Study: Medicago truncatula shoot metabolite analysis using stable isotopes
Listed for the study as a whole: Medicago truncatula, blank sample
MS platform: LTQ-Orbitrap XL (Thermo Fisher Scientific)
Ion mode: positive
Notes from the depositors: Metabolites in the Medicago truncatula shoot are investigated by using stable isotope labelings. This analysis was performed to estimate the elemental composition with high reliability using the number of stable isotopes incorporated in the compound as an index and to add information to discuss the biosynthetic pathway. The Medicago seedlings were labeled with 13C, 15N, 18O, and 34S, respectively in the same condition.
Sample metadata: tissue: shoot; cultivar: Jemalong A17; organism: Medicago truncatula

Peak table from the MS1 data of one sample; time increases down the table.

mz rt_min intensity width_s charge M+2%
1134.554 5.50 9.8e4 9 - -
780.687 5.50 9.7e4 7 - -
949.610 5.50 9.5e4 6 - -
872.636 5.50 9.4e4 6 - -
914.617 5.52 5.0e5 9 1 67
998.578 5.52 3.7e5 10 1 80
982.604 5.52 3.2e5 10 1 75
1066.566 5.52 2.1e5 9 - -
1084.538 5.52 2.0e5 7 - -
839.642 5.52 1.8e5 7 - -
796.661 5.52 1.7e5 7 - -
797.661 5.52 1.6e5 9 1 -
1068.564 5.52 1.6e5 9 - -
804.649 5.52 1.5e5 7 - -
755.680 5.52 1.4e5 9 - -
720.687 5.52 1.4e5 7 - -
881.622 5.52 1.2e5 7 - -
336.949 5.52 1.2e5 6 - -
721.686 5.52 1.2e5 7 - -
941.623 5.52 1.2e5 10 - -
1150.527 5.52 1.1e5 9 - -
838.642 5.52 1.1e5 9 - -
682.702 5.52 1.1e5 7 - -
514.780 5.52 9.9e4 10 - -
362.831 5.52 9.5e4 9 - -
202.030 5.55 4.6e5 16 - -
862.603 5.55 4.6e5 7 1 71
930.591 5.55 4.6e5 9 1 72
946.565 5.55 2.9e5 6 - -
619.848 5.55 2.9e5 9 - -
1014.552 5.55 2.8e5 7 - -
1016.550 5.55 2.8e5 7 - -
1082.540 5.55 2.4e5 7 - -
530.754 5.55 2.0e5 7 - -
535.886 5.55 2.0e5 12 - -
805.648 5.55 1.8e5 7 - -
787.770 5.55 1.7e5 6 - -
451.925 5.55 1.7e5 18 - -
686.693 5.55 1.5e5 6 - -
287.987 5.55 1.5e5 10 - -
1098.514 5.55 1.4e5 7 - -
1032.524 5.55 1.4e5 6 - -
771.654 5.55 1.4e5 6 - -
703.809 5.55 1.4e5 10 - -
729.673 5.55 1.3e5 6 - -
614.715 5.55 1.3e5 7 - -
850.625 5.55 1.2e5 9 - -
698.676 5.55 1.2e5 9 - -
871.732 5.55 1.2e5 7 - -
897.596 5.55 1.1e5 6 - -
1041.558 5.55 1.1e5 6 - -
152.956 5.55 1.1e5 17 - -
446.792 5.55 1.1e5 10 - -
553.858 5.55 1.1e5 7 - -
210.882 5.55 1.1e5 9 - -
771.797 5.55 9.9e4 10 - -
439.936 5.55 9.8e4 9 - -
782.638 5.55 9.7e4 9 - -
918.613 5.55 9.5e4 12 - -
934.587 5.55 9.4e4 9 - -
383.937 5.57 4.5e5 9 - -
710.654 5.57 4.4e5 6 - -
399.911 5.57 4.3e5 7 - -
628.691 5.57 3.7e5 6 - -
635.822 5.57 3.6e5 6 - -
216.015 5.57 3.3e5 21 - -
794.616 5.57 3.3e5 6 - -
551.860 5.57 3.2e5 6 - -
299.976 5.57 3.1e5 16 - -
467.899 5.57 2.9e5 9 - -
712.652 5.57 2.8e5 6 - -
294.843 5.57 2.7e5 7 - -
948.563 5.57 2.5e5 6 - -
796.614 5.57 2.1e5 4 - -
878.577 5.57 1.7e5 6 - -
1030.526 5.57 1.6e5 6 - -
546.728 5.57 1.6e5 7 - -
637.820 5.57 1.5e5 7 - -
719.783 5.57 1.5e5 7 - -
462.766 5.57 1.5e5 6 - -
880.575 5.57 1.4e5 4 - -
803.744 5.57 1.2e5 6 - -
196.878 5.60 3.8e5 6 - -
317.948 5.60 1.9e5 7 - -
158.922 5.60 1.9e5 6 - -
215.054 5.62 6.2e5 6 - -
145.145 5.62 5.6e5 4 - -
402.979 5.62 5.2e5 6 - -
200.550 5.62 2.0e5 14 - -
176.894 5.62 1.6e5 7 - -
116.071 5.65 6.4e5 6 - -
188.176 5.65 5.5e5 6 - -
338.185 5.65 5.5e5 6 - -
130.097 5.65 5.2e5 6 - -
158.092 5.65 5.0e5 6 - -
333.033 5.65 4.0e5 6 - -
295.078 5.67 3.1e5 6 - -
304.150 5.72 2.4e5 9 - -
533.097 5.72 2.1e5 12 - -
203.102 5.72 1.4e5 6 - -
110.071 5.72 1.2e5 16 - -
727.803 5.75 5.5e5 6 - -
435.114 5.75 4.2e5 9 - -
287.096 5.75 4.1e5 6 - -
548.199 5.75 3.7e5 5 - -
614.226 5.75 3.2e5 5 - -
946.682 5.75 1.6e5 6 - -
188.632 5.75 1.5e5 18 - -
577.050 5.75 1.5e5 8 - -
577.020 5.75 1.4e5 6 - -
188.650 5.75 1.3e5 17 - -
812.306 5.75 1.2e5 6 - -
133.074 5.77 6.7e5 6 - -
133.069 5.77 6.6e5 6 - -
661.776 5.77 6.4e5 6 2 -
133.069 5.77 6.4e5 6 - -
133.047 5.77 6.4e5 6 - -
133.046 5.77 6.2e5 6 - -
133.073 5.77 6.2e5 6 - -
991.910 5.77 6.1e5 6 - -
974.370 5.77 6.0e5 6 2 -
793.829 5.77 5.7e5 6 - -
826.321 5.77 5.3e5 6 - -
401.140 5.77 5.1e5 6 - -
958.039 5.77 5.0e5 6 3 -
914.023 5.77 4.8e5 6 3 -
870.004 5.77 4.6e5 6 3 -
133.050 5.77 4.6e5 8 - -
133.049 5.77 4.5e5 9 - -
1002.392 5.77 3.9e5 6 - -
267.118 5.77 3.9e5 20 - -
781.969 5.77 3.8e5 6 - -
1040.396 5.77 3.8e5 6 - -
908.846 5.77 3.4e5 6 - -
1046.076 5.77 3.0e5 9 - -
133.089 5.77 2.8e5 6 - -
133.031 5.77 2.6e5 6 - -
133.078 5.77 2.6e5 8 - -
133.085 5.77 2.4e5 8 - -
133.038 5.77 2.3e5 8 - -
133.090 5.77 2.3e5 6 - -
133.033 5.77 2.2e5 6 - -
399.144 5.77 2.2e5 6 - -
567.168 5.77 2.1e5 11 - -
188.625 5.77 1.9e5 15 - -
902.664 5.77 1.8e5 6 3 -
188.629 5.77 1.8e5 20 - -
188.613 5.77 1.7e5 15 - -
188.621 5.77 1.7e5 17 - -
188.639 5.77 1.6e5 18 - -
858.645 5.77 1.6e5 6 3 -
188.617 5.77 1.6e5 18 - -
188.635 5.77 1.6e5 18 - -
585.172 5.77 1.5e5 9 - -
188.643 5.77 1.5e5 18 - -
188.609 5.77 1.3e5 18 - -
188.646 5.77 1.2e5 14 - -
577.139 5.77 1.2e5 10 - -
802.206 5.77 1.1e5 9 - -
188.605 5.77 1.1e5 21 - -
577.207 5.77 1.1e5 20 - -
1089.384 5.77 9.4e4 6 - -
644.738 5.80 4.9e5 8 - -
891.305 5.80 4.3e5 8 - -
512.183 5.80 2.8e5 8 - -
825.278 5.80 2.7e5 12 - -
577.231 5.80 1.5e5 14 - -
577.113 5.80 1.3e5 12 - -
320.120 5.80 1.1e5 8 - -
693.225 5.83 6.4e5 9 - -
363.091 5.83 5.9e5 7 - -
857.229 5.83 5.2e5 6 - -
725.175 5.83 4.3e5 6 - -
122.071 5.83 3.6e5 4 - -
164.092 5.83 3.0e5 4 - -
742.213 5.83 2.5e5 9 - -
693.727 5.83 2.5e5 8 - -
393.090 5.83 2.5e5 10 - -
561.171 5.83 2.3e5 9 - -
627.699 5.83 2.3e5 6 2 -
759.753 5.83 2.1e5 8 2 -
133.081 5.83 1.6e5 6 - -
401.038 5.83 1.6e5 12 - -
140.082 5.83 1.3e5 7 - -
577.255 5.83 1.0e5 22 - -
593.121 5.85 4.8e5 10 - -
379.111 5.85 3.8e5 12 - -
461.068 5.85 3.5e5 7 - -
103.050 5.85 2.3e5 318 - -
691.099 5.85 2.1e5 5 - -
285.119 5.85 1.8e5 6 - -
115.050 5.87 5.7e5 12 - -
148.073 5.87 2.1e5 8 - -
499.024 5.87 2.0e5 5 - -
208.972 5.87 2.0e5 11 - -
306.949 5.87 1.9e5 11 - -
132.102 5.87 1.6e5 8 - -
415.063 5.87 1.5e5 5 - -
607.137 5.87 1.3e5 5 - -
377.107 5.87 1.2e5 5 - -
101.071 5.87 1.2e5 7 - -
169.058 5.90 2.5e5 8 - -
321.188 5.90 1.9e5 7 - -
513.040 5.90 1.8e5 7 - -
475.084 5.90 1.5e5 5 - -
320.965 5.90 1.4e5 8 - -
331.101 5.90 1.3e5 4 - -
527.055 5.90 1.3e5 5 - -
311.052 5.90 1.2e5 10 - -
167.022 5.90 1.2e5 8 - -
301.112 5.90 1.2e5 7 - -
265.092 5.90 1.0e5 19 - -
317.086 5.92 3.1e5 7 - -
427.165 5.92 1.6e5 12 - -
330.142 5.92 1.5e5 5 - -
248.088 5.92 1.5e5 14 - -
285.013 5.92 1.2e5 14 - -
429.078 5.92 1.2e5 5 - -
403.156 5.92 1.1e5 11 - -
418.942 5.92 1.1e5 8 - -
393.127 5.92 1.0e5 7 - -
299.117 5.94 3.8e5 11 - -
222.029 5.94 3.3e5 7 - -
448.178 5.94 2.3e5 7 - -
565.193 5.94 2.0e5 5 - -
291.130 5.94 2.0e5 12 - -
339.044 5.94 1.5e5 7 - -
140.011 5.94 1.5e5 11 - -
309.058 5.94 1.4e5 11 - -
316.127 5.94 1.3e5 7 - -
401.044 5.94 1.2e5 5 - -
213.075 5.94 1.2e5 10 - -
320.006 5.94 1.1e5 8 - -
113.000 5.96 5.7e5 11 - -
266.160 5.96 2.0e5 11 - -
247.058 5.96 1.5e5 10 - -
134.081 5.99 3.9e5 5 - -
188.067 5.99 1.6e5 10 - -
133.561 6.01 5.0e5 11 - -
265.106 6.01 4.0e5 12 - -
331.150 6.01 3.2e5 10 - -
116.034 6.01 1.9e5 6 - -
132.065 6.01 1.9e5 8 - -
261.144 6.01 1.8e5 8 - -
252.144 6.01 1.7e5 8 - -
351.080 6.01 1.0e5 6 - -
252.108 6.03 3.3e5 7 1 -
273.119 6.03 3.3e5 8 - -
200.044 6.03 2.4e5 6 - -
313.124 6.03 1.9e5 6 - -
245.103 6.03 1.8e5 7 - -
343.135 6.03 1.6e5 6 - -
228.108 6.03 1.4e5 7 - -
235.092 6.03 1.3e5 12 - -
240.045 6.03 1.2e5 14 - -
178.082 6.03 1.1e5 6 - -
193.071 6.03 1.1e5 8 - -
219.026 6.06 5.7e5 7 1 8
265.103 6.06 5.0e5 14 - -
116.071 6.06 4.2e5 6 - -
475.177 6.06 4.0e5 6 1 -
249.037 6.06 3.9e5 7 - -
290.076 6.06 3.8e5 4 - -
295.113 6.06 3.6e5 8 1 -
203.052 6.06 3.3e5 7 - -
381.079 6.06 3.1e5 7 - -
104.071 6.06 3.0e5 6 - -
173.056 6.06 2.7e5 7 - -
235.021 6.06 2.7e5 7 - -
328.124 6.06 2.3e5 6 - -
191.066 6.06 2.2e5 8 - -
233.063 6.06 2.2e5 7 - -
279.047 6.06 2.0e5 10 - -
261.037 6.06 1.8e5 10 - -
198.097 6.06 1.7e5 8 - -
219.047 6.06 1.5e5 6 - -
301.043 6.06 1.3e5 6 - -
360.150 6.06 1.2e5 7 - -
343.123 6.06 1.2e5 7 - -
365.105 6.06 1.2e5 6 - -
504.156 6.06 1.0e5 6 - -
490.176 6.08 5.2e5 6 - -
163.060 6.08 3.8e5 10 - -
186.016 6.08 3.6e5 7 - -
325.113 6.08 3.4e5 16 1 -
300.059 6.08 3.3e5 7 - -
179.055 6.08 1.2e5 13 - -
170.042 6.08 1.0e5 6 - -
183.086 6.10 1.4e5 9 - -
284.085 6.10 9.4e4 9 - -
270.202 6.13 5.2e5 5 - -
115.050 6.13 4.9e5 35 - -
159.076 6.15 4.0e5 9 - -
289.103 6.15 3.3e5 8 - -
144.618 6.15 2.7e5 6 - -
168.049 6.15 2.2e5 8 - -
166.053 6.15 2.0e5 8 1 -
351.223 6.15 1.6e5 6 - -
214.059 6.15 1.5e5 6 - -
117.029 6.18 2.7e5 5 - -
109.028 6.18 2.0e5 9 - -
132.113 6.18 1.6e5 6 - -
177.075 6.18 1.1e5 9 - -
293.063 6.18 1.0e5 12 - -
177.087 6.21 3.1e5 6 - -
135.065 6.21 1.4e5 10 - -
187.036 6.21 1.1e5 13 - -
135.040 6.23 4.0e5 10 - -
205.082 6.23 3.1e5 11 1 -
152.584 6.23 2.2e5 7 - -
153.076 6.23 1.8e5 21 - -
149.044 6.23 1.0e5 8 - -
187.126 6.23 9.5e4 57 - -
178.065 6.26 6.6e5 5 - -
146.081 6.26 3.4e5 38 1 -
275.123 6.26 2.3e5 6 - -
175.108 6.29 3.9e5 6 - -
177.054 6.29 1.5e5 8 - -
324.115 6.29 1.5e5 13 - -
280.125 6.29 1.5e5 11 - -
177.057 6.31 3.5e5 11 - -
177.067 6.31 1.8e5 11 - -
177.069 6.31 1.7e5 11 - -
1233.389 6.31 1.5e5 6 - -
177.047 6.31 1.1e5 8 - -
177.076 6.31 9.8e4 8 - -
177.071 6.31 9.4e4 10 - -
178.059 6.34 6.5e5 10 1 -
881.280 6.34 5.7e5 6 1 -
1057.335 6.34 5.2e5 6 1 -
354.113 6.34 4.0e5 8 - -
567.118 6.34 2.8e5 11 1 -
969.307 6.34 2.6e5 6 2 -
1079.317 6.34 2.5e5 6 1 -
391.072 6.34 2.3e5 11 - -
743.172 6.34 2.2e5 10 1 -
143.081 6.34 1.5e5 8 - -
1095.291 6.34 1.5e5 8 - -
378.137 6.34 1.3e5 6 - -
431.087 6.37 1.6e5 8 - -
182.048 6.39 1.5e5 8 - -
491.183 6.39 1.5e5 8 - -
391.063 6.39 1.4e5 11 - -
252.973 6.39 1.2e5 7 - -
413.054 6.39 1.0e5 7 - -
203.150 6.42 6.2e5 12 1 -
129.066 6.42 1.6e5 10 - -
120.077 6.42 1.0e5 15 - -
695.232 6.45 4.2e5 7 1 -
218.113 6.45 3.3e5 9 - -
541.160 6.45 2.7e5 7 - -
242.086 6.45 2.1e5 8 - -
167.091 6.45 1.6e5 10 - -
557.130 6.45 1.6e5 7 - -
255.107 6.48 1.7e5 7 - -
127.050 6.48 1.6e5 7 - -
446.187 6.48 1.3e5 15 - -
584.202 6.48 1.0e5 7 - -
783.217 6.51 4.1e5 10 1 -
817.293 6.51 3.5e5 10 1 -
544.198 6.51 2.8e5 12 1 -
279.047 6.51 2.3e5 17 - -
441.100 6.51 2.1e5 14 1 -
1159.409 6.51 1.5e5 7 1 -
1386.498 6.51 1.5e5 7 - -
886.315 6.51 1.2e5 9 - -
223.092 6.51 1.0e5 9 - -
510.165 6.51 9.7e4 7 - -
163.060 6.54 6.7e5 10 1 -
1185.400 6.54 5.9e5 7 1 -
289.092 6.54 5.5e5 10 1 -
251.076 6.54 4.6e5 9 - -
505.176 6.54 4.5e5 7 1 -
1049.338 6.54 4.5e5 10 1 12
490.177 6.54 4.2e5 10 - -
241.103 6.54 4.2e5 9 - -
127.039 6.54 4.1e5 12 - -
361.134 6.54 3.6e5 7 - -
144.065 6.54 3.1e5 9 - -
1065.312 6.54 3.0e5 10 1 -
362.097 6.54 2.8e5 10 2 -
388.181 6.54 2.7e5 10 1 -
533.155 6.54 2.3e5 7 2 -
515.172 6.54 2.3e5 9 - -
259.081 6.54 2.1e5 12 - -
173.056 6.54 2.0e5 9 - -
217.082 6.54 1.8e5 9 - -
403.156 6.54 1.7e5 9 - -
208.080 6.54 1.5e5 7 - -
857.288 6.54 1.4e5 7 - -
432.171 6.54 1.4e5 15 - -
142.086 6.54 1.4e5 9 - -
1027.356 6.54 1.4e5 7 - -
559.198 6.54 1.3e5 9 - -
184.072 6.54 1.3e5 9 - -
206.084 6.54 1.2e5 7 - -
487.166 6.54 1.0e5 7 - -
704.213 6.54 1.0e5 7 - -
501.167 6.57 5.4e5 7 - -
317.095 6.57 3.9e5 7 - -
